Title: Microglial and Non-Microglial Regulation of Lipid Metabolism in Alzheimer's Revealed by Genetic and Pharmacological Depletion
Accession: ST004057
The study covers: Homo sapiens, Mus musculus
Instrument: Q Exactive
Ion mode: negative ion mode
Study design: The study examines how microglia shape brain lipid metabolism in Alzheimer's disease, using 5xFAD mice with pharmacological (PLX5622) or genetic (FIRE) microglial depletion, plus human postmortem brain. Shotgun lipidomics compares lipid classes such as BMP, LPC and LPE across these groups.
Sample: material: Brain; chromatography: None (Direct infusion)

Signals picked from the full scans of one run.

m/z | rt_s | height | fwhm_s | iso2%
769.392 | 57 | 7.6e4 | 18 | -
781.556 | 57 | 7.3e4 | 58 | -
825.520 | 59 | 7.6e4 | 21 | -
793.553 | 60 | 8.2e4 | 13 | -
630.537 | 61 | 1.0e5 | 25 | -
858.923 | 61 | 9.7e4 | 14 | -
662.535 | 61 | 6.6e4 | 10 | -
746.556 | 61 | 6.5e4 | 9 | -
527.369 | 61 | 6.3e4 | 19 | -
592.964 | 61 | 6.3e4 | 4 | -
754.549 | 61 | 6.1e4 | 6 | -
631.485 | 61 | 5.8e4 | 10 | -
781.512 | 62 | 7.9e4 | 42 | -
859.622 | 62 | 6.5e4 | 35 | -
759.936 | 62 | 6.6e4 | 19 | -
798.555 | 63 | 2.8e5 | 14 | -
866.515 | 63 | 8.1e4 | 17 | -
795.530 | 64 | 8.5e4 | 4 | -
589.476 | 64 | 6.3e4 | 8 | -
685.587 | 64 | 6.1e4 | 17 | -
625.941 | 66 | 9.3e4 | 30 | -
903.602 | 66 | 5.8e4 | 3 | -
800.562 | 67 | 5.9e4 | 3 | -
752.845 | 67 | 7.0e4 | 10 | -
768.513 | 69 | 8.8e4 | 5 | -
718.534 | 69 | 7.2e4 | 7 | -
738.387 | 70 | 7.4e4 | 12 | -
793.555 | 70 | 5.8e4 | 9 | -
902.948 | 70 | 6.4e4 | 17 | -
858.654 | 71 | 6.2e4 | 7 | -
918.592 | 72 | 8.3e4 | 7 | -
843.627 | 72 | 6.7e4 | 32 | -
792.565 | 74 | 8.0e4 | 16 | -
975.917 | 75 | 6.2e4 | 6 | -
565.366 | 75 | 6.1e4 | 12 | -
874.485 | 77 | 6.5e4 | 45 | -
780.512 | 78 | 1.5e5 | 15 | -
866.515 | 78 | 6.1e4 | 8 | -
833.515 | 80 | 7.5e4 | 24 | -
877.623 | 80 | 7.5e4 | 6 | -
689.482 | 80 | 6.3e4 | 17 | -
716.593 | 81 | 6.9e4 | 12 | -
793.555 | 81 | 6.9e4 | 8 | -
898.505 | 81 | 7.0e4 | 54 | -
798.555 | 82 | 2.7e5 | 12 | -
809.588 | 82 | 6.9e4 | 15 | -
825.520 | 82 | 6.5e4 | 17 | -
726.453 | 82 | 6.6e4 | 51 | -
918.593 | 82 | 6.0e4 | 14 | -
728.628 | 82 | 5.9e4 | 10 | -
787.526 | 83 | 2.2e5 | 32 | -
776.555 | 83 | 2.0e5 | 61 | -
844.602 | 83 | 1.1e5 | 35 | -
531.302 | 83 | 7.0e4 | 76 | -
765.536 | 83 | 6.4e4 | 8 | -
922.605 | 83 | 5.8e4 | 43 | -
855.520 | 83 | 7.8e4 | 8 | -
880.609 | 84 | 5.8e4 | 8 | -
820.602 | 84 | 5.8e4 | 12 | -
734.530 | 84 | 6.7e4 | 70 | -
793.555 | 85 | 7.4e4 | 25 | -
819.546 | 86 | 9.9e4 | 5 | -
872.589 | 86 | 6.8e4 | 25 | -
902.948 | 86 | 6.2e4 | 9 | -
809.933 | 86 | 6.0e4 | 7 | -
888.664 | 87 | 7.0e4 | 47 | -
781.473 | 87 | 6.0e4 | 4 | -
748.523 | 88 | 3.0e5 | 96 | -
798.555 | 88 | 2.8e5 | 13 | -
838.625 | 88 | 1.1e5 | 51 | -
721.500 | 88 | 9.5e4 | 17 | -
975.917 | 88 | 9.5e4 | 11 | -
738.387 | 88 | 8.1e4 | 24 | -
846.498 | 88 | 7.5e4 | 48 | -
527.444 | 88 | 7.4e4 | 30 | -
807.569 | 88 | 7.1e4 | 8 | -
685.587 | 88 | 7.1e4 | 10 | -
918.925 | 88 | 6.5e4 | 19 | -
814.512 | 88 | 6.1e4 | 39 | -
821.932 | 88 | 6.1e4 | 34 | -
659.053 | 88 | 5.8e4 | 16 | -
859.520 | 88 | 1.0e5 | 36 | -
558.330 | 88 | 7.4e4 | 114 | -
581.431 | 88 | 6.0e4 | 14 | -
787.526 | 89 | 1.8e5 | 4 | -
781.531 | 89 | 1.7e5 | 96 | -
758.931 | 89 | 8.3e4 | 14 | -
565.366 | 89 | 6.0e4 | 10 | -
744.411 | 89 | 6.5e4 | 13 | -
765.537 | 90 | 7.4e4 | 5 | -
718.531 | 90 | 6.4e4 | 23 | -
643.444 | 90 | 5.7e4 | 6 | -
801.481 | 91 | 5.9e4 | 7 | -
591.400 | 92 | 6.1e4 | 6 | -
693.441 | 92 | 6.1e4 | 7 | -
781.512 | 93 | 6.1e4 | 11 | -
655.504 | 93 | 5.8e4 | 4 | -
760.483 | 93 | 6.0e4 | 4 | -
787.526 | 96 | 2.1e5 | 11 | -
832.639 | 96 | 1.5e5 | 97 | -
